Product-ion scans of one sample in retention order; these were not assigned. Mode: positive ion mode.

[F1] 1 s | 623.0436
289.9442	6%
331.9547	8%
351.9597	8%
353.9572	4%
393.9714	18%
413.9773	11%
415.9721	14%
455.9897	12%
457.9836	5%
475.9951	17%
477.9908	38%
478.9863	5%
540.0056	100%
541.0095	10%
558.0178	32%
559.0189	6%

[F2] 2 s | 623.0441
269.9383	5%
331.9557	7%
351.9608	7%
393.9689	15%
413.9793	9%
415.9738	12%
455.9914	14%
457.9823	5%
475.9950	19%
477.9894	32%
540.0073	100%
541.0085	13%
558.0159	29%

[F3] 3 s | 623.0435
331.9552	9%
351.9594	6%
393.9703	19%
413.9792	14%
415.9734	11%
455.9892	20%
457.9841	6%
475.9946	18%
477.9894	36%
540.0067	100%
541.0075	8%
558.0163	36%

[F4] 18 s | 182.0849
65.0379	4%
77.0393	12%
91.0541	100%
92.0569	6%
95.0494	21%
107.0487	14%
117.0562	4%
119.0482	12%
123.0440	8%
136.0762	12%

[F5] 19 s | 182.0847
65.0382	6%
77.0386	14%
91.0543	100%
92.0572	7%
94.0415	4%
95.0491	23%
103.0542	3%
105.0446	6%
107.0493	26%
108.0538	2%
109.0660	3%
117.0573	4%
118.0636	2%
119.0492	23%
120.0515	3%
123.0438	11%
136.0761	9%

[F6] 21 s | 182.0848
65.0386	5%
77.0387	15%
91.0543	100%
92.0572	5%
94.0408	2%
95.0493	27%
103.0548	3%
105.0448	4%
107.0488	27%
117.0572	3%
118.0648	4%
119.0492	20%
123.0441	8%
136.0754	9%

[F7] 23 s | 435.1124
265.0632	4%
277.0599	5%
292.0479	3%
293.0555	8%
310.0573	5%
319.0363	4%
321.0509	99%
322.0550	18%
335.0677	4%
337.0820	3%
339.0612	100%
340.0633	17%
341.0723	3%
351.0613	5%
357.0689	6%
363.0610	15%
369.0713	3%
381.0739	32%
382.0752	9%
399.0813	29%
400.0861	9%
417.0930	11%

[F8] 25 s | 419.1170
250.0732	6%
268.0824	4%
291.0427	3%
321.0548	4%
365.0751	10%
383.0866	100%
384.0922	21%
401.0977	67%
402.1019	11%
403.1066	4%

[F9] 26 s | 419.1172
160.0402	3%
268.0857	3%
279.0363	3%
291.0434	3%
305.0590	5%
321.0565	3%
339.0979	7%
365.0806	11%
366.0817	3%
383.0880	100%
384.0890	21%
385.0910	4%
401.0973	51%
402.0984	12%

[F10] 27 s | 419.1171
265.0617	3%
268.0786	3%
277.0597	3%
291.0402	4%
305.0545	3%
319.0689	2%
335.0716	2%
339.0956	4%
365.0756	12%
366.0781	2%
383.0876	100%
384.0915	18%
385.0925	3%
401.0974	60%
402.1013	12%
403.1049	3%

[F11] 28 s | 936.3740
143.0702	6%
145.0485	3%
154.0506	6%
196.0576	3%
203.0937	6%
221.1024	4%
298.0917	16%
299.0959	2%
316.1025	100%
317.1064	15%
318.1081	3%

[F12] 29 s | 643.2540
280.0825	38%
298.0923	100%
316.0997	34%
330.1079	41%

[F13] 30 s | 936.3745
143.0680	3%
154.0490	6%
196.0604	3%
203.0907	3%
221.1027	4%
298.0919	18%
316.1030	100%
317.1059	13%

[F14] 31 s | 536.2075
85.0287	11%
97.0284	8%
127.0372	4%
143.0698	13%
154.0518	5%
166.0499	22%
178.0496	11%
190.0516	8%
206.0425	4%
208.0621	5%
232.0599	5%
262.0727	13%
280.0819	24%
281.0886	7%
298.0919	100%
299.0954	17%

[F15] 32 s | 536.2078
85.0276	8%
97.0281	9%
99.0436	5%
103.0405	2%
127.0388	4%
136.0370	2%
143.0707	8%
148.0381	3%
154.0500	4%
160.0394	3%
166.0497	25%
178.0495	10%
190.0501	5%
196.0609	2%
202.0492	2%
208.0608	6%
214.0509	3%
220.0606	3%
232.0641	3%
244.0611	3%
262.0692	9%
263.0729	3%
280.0818	23%
281.0866	4%
298.0919	100%
299.0935	18%
300.0981	2%

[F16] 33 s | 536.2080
85.0279	11%
97.0281	10%
99.0430	2%
127.0384	5%
143.0711	6%
145.0482	2%
148.0407	2%
154.0480	4%
160.0393	7%
166.0499	24%
178.0487	11%
188.0352	2%
190.0509	5%
202.0504	5%
208.0616	7%
232.0627	3%
244.0603	3%
262.0721	8%
280.0807	25%
281.0865	4%
298.0925	100%
299.0961	13%

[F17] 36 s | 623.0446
143.0698	10%
291.9404	7%
331.9549	11%
351.9603	7%
373.9629	5%
393.9717	19%
413.9770	11%
415.9704	12%
455.9868	15%
457.9856	7%
475.9939	20%
477.9891	36%
540.0064	100%
541.0090	11%
558.0199	31%

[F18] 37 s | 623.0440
143.0703	8%
289.9438	8%
331.9542	8%
351.9614	7%
393.9721	21%
413.9793	11%
415.9723	14%
455.9868	14%
457.9871	7%
475.9935	21%
477.9892	37%
478.9892	6%
540.0067	100%
541.0106	13%
558.0172	28%
559.0164	6%

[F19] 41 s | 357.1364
96.0447	14%
97.0303	5%
98.0603	12%
109.0274	8%
126.0552	33%
138.0553	100%
139.0578	8%
144.0656	40%
168.0665	9%
186.0753	10%
201.0639	12%

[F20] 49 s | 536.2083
85.0283	40%
97.0284	56%
99.0438	7%
103.0395	10%
117.0550	6%
127.0389	19%
127.0744	12%
136.0389	18%
143.0696	39%
145.0500	11%
154.0496	54%
160.0384	17%
166.0499	23%
178.0497	48%
179.0530	7%
185.0809	12%
190.0498	13%
196.0601	81%
197.0625	7%
202.0507	12%
208.0608	16%
220.0616	19%
244.0616	9%
262.0718	25%
280.0813	45%
298.0920	100%
299.0949	16%
316.1024	27%

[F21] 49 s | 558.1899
261.0973	3%
303.1085	10%
319.0687	3%
337.0831	2%
363.1269	100%
364.1310	10%
365.1301	2%

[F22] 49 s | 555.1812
143.0691	4%
316.1017	4%
319.0728	3%
337.0867	3%
360.1176	16%
363.1263	100%
364.1304	8%
514.1216	6%

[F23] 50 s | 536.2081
85.0285	50%
97.0285	71%
101.0611	8%
103.0382	11%
113.0599	8%
127.0388	11%
127.0758	9%
136.0396	23%
143.0700	57%
145.0491	13%
154.0493	59%
160.0392	12%
166.0498	23%
178.0501	44%
185.0809	9%
190.0499	10%
196.0606	81%
197.0642	9%
202.0494	10%
203.0923	13%
208.0592	23%
220.0605	15%
244.0612	9%
262.0712	23%
280.0814	45%
298.0922	100%
299.0956	12%
316.1026	34%

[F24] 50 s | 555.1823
316.1059	3%
337.0825	4%
360.1181	20%
363.1273	100%
364.1275	5%
514.1235	9%

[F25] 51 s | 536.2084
85.0285	33%
97.0282	56%
98.0317	5%
99.0436	5%
103.0386	10%
127.0396	15%
127.0744	8%
136.0390	16%
143.0704	39%
145.0504	8%
154.0498	52%
160.0396	12%
166.0497	28%
178.0496	43%
185.0798	6%
190.0490	10%
196.0604	77%
197.0635	7%
202.0514	11%
203.0907	6%
208.0609	18%
220.0604	17%
244.0606	7%
262.0714	25%
280.0816	45%
298.0922	100%
299.0950	15%
316.1028	32%

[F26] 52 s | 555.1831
316.1000	4%
360.1196	17%
363.1261	100%
364.1319	6%
514.1196	6%

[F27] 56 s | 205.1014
91.0542	30%
92.0568	2%
103.0555	4%
115.0541	56%
116.0594	12%
117.0573	44%
118.0648	100%
119.0674	5%
130.0648	21%
131.0690	6%
132.0811	25%
133.0837	3%
142.0646	23%
143.0730	56%
144.0797	20%
145.0840	3%
146.0595	22%
155.0604	4%
159.0920	4%
170.0605	7%
188.0698	2%

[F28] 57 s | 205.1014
90.0449	3%
91.0541	32%
92.0582	3%
103.0548	4%
105.0698	3%
115.0538	50%
116.0590	9%
117.0578	38%
118.0650	100%
119.0679	7%
130.0650	24%
131.0712	3%
132.0807	17%
140.0499	2%
141.0564	2%
142.0640	20%
143.0724	45%
144.0795	22%
145.0842	2%
146.0598	20%
147.0626	2%
155.0625	2%
158.0842	2%
159.0895	3%
170.0592	6%

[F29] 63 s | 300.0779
98.9770	6%
114.0678	6%
120.0434	27%
120.0714	5%
128.9885	6%
135.0308	8%
138.0565	6%
146.0232	6%
148.0393	100%
150.0420	5%
153.0437	6%
166.0523	26%
186.0582	6%
194.0445	8%

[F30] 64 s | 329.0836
92.0480	3%
120.0445	4%
140.0494	2%
148.0388	20%
152.0478	2%
166.0491	11%
193.0766	5%
196.0391	5%
197.0443	2%
209.0732	6%
221.0689	6%
224.0326	2%
237.0649	3%
249.0670	31%
250.0686	6%
265.0613	37%
266.0613	5%
267.0768	2%
283.0710	3%
293.0562	100%
294.0590	22%
311.0664	26%
312.0715	3%

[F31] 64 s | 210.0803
65.0392	10%
77.0383	7%
79.0410	10%
81.0157	5%
84.9613	11%
91.0549	33%
92.0493	8%
106.0286	9%
107.0392	8%
117.0567	48%
118.0649	100%
119.0704	14%
121.0540	10%
122.0601	5%
128.0502	6%
130.0616	8%
131.0506	6%
135.0319	61%
146.0599	45%
153.0423	11%
174.0538	16%
186.9391	5%

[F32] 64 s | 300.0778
70.0643	4%
92.0518	4%
107.0364	4%
109.0578	4%
120.0437	18%
132.0431	6%
135.0316	12%
136.0372	4%
148.0392	100%
149.0427	7%
154.0502	5%
166.0505	19%
183.0518	3%
189.0429	3%

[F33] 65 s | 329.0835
120.0455	3%
140.0494	3%
148.0396	8%
166.0492	4%
192.0675	3%
193.0761	3%
196.0385	6%
209.0710	6%
221.0731	7%
224.0341	6%
237.0661	8%
249.0661	35%
250.0696	5%
265.0604	40%
266.0655	6%
267.0735	3%
283.0703	3%
293.0561	100%
294.0593	19%
295.0603	3%
311.0671	25%
312.0710	5%

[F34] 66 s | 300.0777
84.0803	2%
92.0495	5%
120.0444	33%
121.0301	2%
121.0464	5%
135.0325	10%
136.0384	2%
148.0388	100%
149.0415	8%
153.0413	3%
166.0501	39%
167.0529	4%

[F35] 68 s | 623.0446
289.9431	5%
331.9540	5%
351.9569	6%
393.9698	20%
413.9763	11%
415.9708	8%
455.9878	18%
457.9834	5%
475.9898	20%
477.9889	31%
540.0054	100%
541.0087	11%
558.0176	31%
559.0215	5%

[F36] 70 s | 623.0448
289.9428	6%
331.9539	8%
351.9608	6%
393.9741	17%
413.9784	16%
415.9734	11%
455.9908	18%
457.9856	8%
475.9928	23%
477.9914	35%
540.0060	100%
541.0068	14%
558.0155	24%

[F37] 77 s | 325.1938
98.0650	4%
112.0884	3%
137.0583	14%
138.1068	3%
164.0367	5%
180.0442	7%
192.0668	3%
193.0744	5%
194.0089	4%
196.0415	17%
207.9664	4%
209.0701	10%
212.0215	11%
221.0714	12%
224.0371	5%
230.0312	3%
237.0641	12%
249.0647	47%
265.0608	46%
267.0795	4%
283.0701	4%
293.0556	100%
311.0656	16%

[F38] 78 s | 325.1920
130.0977	4%
134.0588	6%
137.0604	20%
138.0625	7%
164.0341	5%
168.0436	8%
180.0423	5%
181.0731	4%
193.0786	5%
196.0390	13%
209.0809	7%
225.0678	6%
237.0551	7%
246.9770	4%
249.0661	35%
265.0598	55%
266.0631	5%
293.0557	100%
311.0665	24%

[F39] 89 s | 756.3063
97.0294	4%
140.0675	10%
143.0700	9%
166.0502	8%
185.0790	4%
202.0517	7%
203.0898	5%
226.9471	4%
232.0622	9%
262.0740	5%
280.0799	8%
298.0944	100%
299.0956	18%
316.1041	8%
517.0276	4%
518.1901	5%
603.0822	4%

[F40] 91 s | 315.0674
140.0500	3%
167.0596	5%
168.0455	3%
179.0601	8%
180.0571	3%
195.0549	21%
196.0395	4%
207.0550	12%
223.0506	16%
224.0331	3%
235.0512	44%
236.0527	6%
239.0431	3%
251.0457	47%
252.0495	8%
253.0618	6%
269.0559	4%
279.0398	100%
280.0449	30%
297.0494	26%
298.0587	6%

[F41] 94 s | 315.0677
140.0493	3%
167.0631	4%
179.0604	11%
195.0565	18%
196.0408	3%
207.0549	12%
223.0503	14%
224.0343	5%
235.0509	54%
236.0537	7%
237.0564	2%
251.0456	34%
252.0497	6%
253.0609	6%
269.0555	3%
279.0405	100%
280.0429	20%
281.0447	3%
297.0518	30%
298.0565	3%

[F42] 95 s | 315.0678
179.0593	12%
195.0552	21%
196.0406	3%
207.0561	9%
223.0510	17%
224.0381	4%
235.0502	51%
236.0552	9%
251.0450	31%
252.0461	5%
253.0622	4%
269.0586	2%
279.0403	100%
280.0430	16%
281.0452	2%
297.0505	26%
298.0548	3%

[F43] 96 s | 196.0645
65.0391	4%
80.0491	65%
81.0526	4%
92.0516	4%
104.9668	3%
107.0487	4%
108.0444	100%
109.0283	2%
109.0510	5%
110.0591	2%
136.0392	41%
137.0421	2%
178.0504	8%

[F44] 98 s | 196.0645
65.0390	2%
80.0494	79%
81.0331	3%
81.0528	4%
92.0491	4%
108.0444	100%
109.0484	6%
110.0617	5%
136.0393	33%
178.0488	6%

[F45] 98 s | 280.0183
108.0448	7%
130.9818	28%
131.9822	6%
146.0230	5%
147.0903	5%
148.0072	9%
148.9919	14%
161.9840	7%
162.0203	5%
167.0009	12%
168.0084	6%
172.0077	14%
178.0489	6%
179.9973	10%
180.0337	11%
183.0169	5%
188.0084	5%
188.0622	9%
190.0176	73%
194.0126	8%
202.0437	5%
208.0276	100%
209.0264	15%
210.0098	7%
226.0387	71%
240.0278	5%
244.0474	16%

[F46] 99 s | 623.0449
252.0178	5%
270.0287	5%
331.9583	7%
359.0918	5%
367.0583	5%
385.0707	16%
393.9706	10%
403.0805	11%
413.9775	10%
415.9722	10%
429.0596	8%
447.0688	13%
455.9872	12%
457.9907	5%
475.9923	19%
477.9895	28%
540.0067	100%
541.0071	11%
558.0164	26%

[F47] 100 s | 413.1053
134.0621	5%
136.0388	9%
144.0823	7%
145.0831	5%
170.0630	5%
178.0512	14%
196.0606	14%
208.0283	8%
218.0427	100%
219.0474	7%
240.0371	4%
270.0272	9%
411.1758	4%

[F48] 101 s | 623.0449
252.0197	4%
270.0290	7%
289.9418	4%
329.9613	4%
331.9539	9%
333.9473	5%
351.9621	6%
367.0593	4%
385.0706	15%
393.9715	19%
395.9664	4%
403.0824	8%
413.9796	15%
415.9700	13%
429.0615	7%
447.0730	9%
455.9858	17%
475.9945	22%
477.9883	33%
478.9939	6%
540.0058	100%
541.0071	10%
558.0172	26%

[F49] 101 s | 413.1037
110.0618	9%
124.0291	6%
136.0396	16%
144.0810	9%
164.0276	6%
178.0477	14%
179.0534	9%
186.1403	7%
190.0162	12%
196.0586	18%
203.0193	5%
208.0311	18%
218.0425	100%
219.0475	17%
226.0365	20%
227.0397	8%
234.0085	6%
252.0222	6%
301.0822	7%
306.0958	6%
342.0107	6%
404.0833	6%

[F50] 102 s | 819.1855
196.0610	4%
218.0442	9%
240.0224	9%
252.0124	4%
359.1008	4%
385.0712	17%
386.0811	5%
403.0788	13%
429.0593	52%
430.0636	15%
447.0713	100%
448.0702	12%
449.0740	8%
451.0639	5%
643.9945	4%

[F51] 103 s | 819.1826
196.0594	4%
218.0434	5%
240.0228	8%
270.0259	7%
379.0851	3%
385.0687	14%
403.0849	15%
404.0861	4%
429.0608	50%
430.0648	13%
447.0699	100%
448.0749	27%
449.0691	3%
451.0567	3%
469.0006	4%
624.1168	7%

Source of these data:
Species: Homo sapiens
Acquired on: maXis
Preparation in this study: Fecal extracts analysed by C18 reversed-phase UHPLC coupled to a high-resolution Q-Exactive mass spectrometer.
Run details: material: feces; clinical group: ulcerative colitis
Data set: IBD Severity Part 2 Human Samples
MassIVE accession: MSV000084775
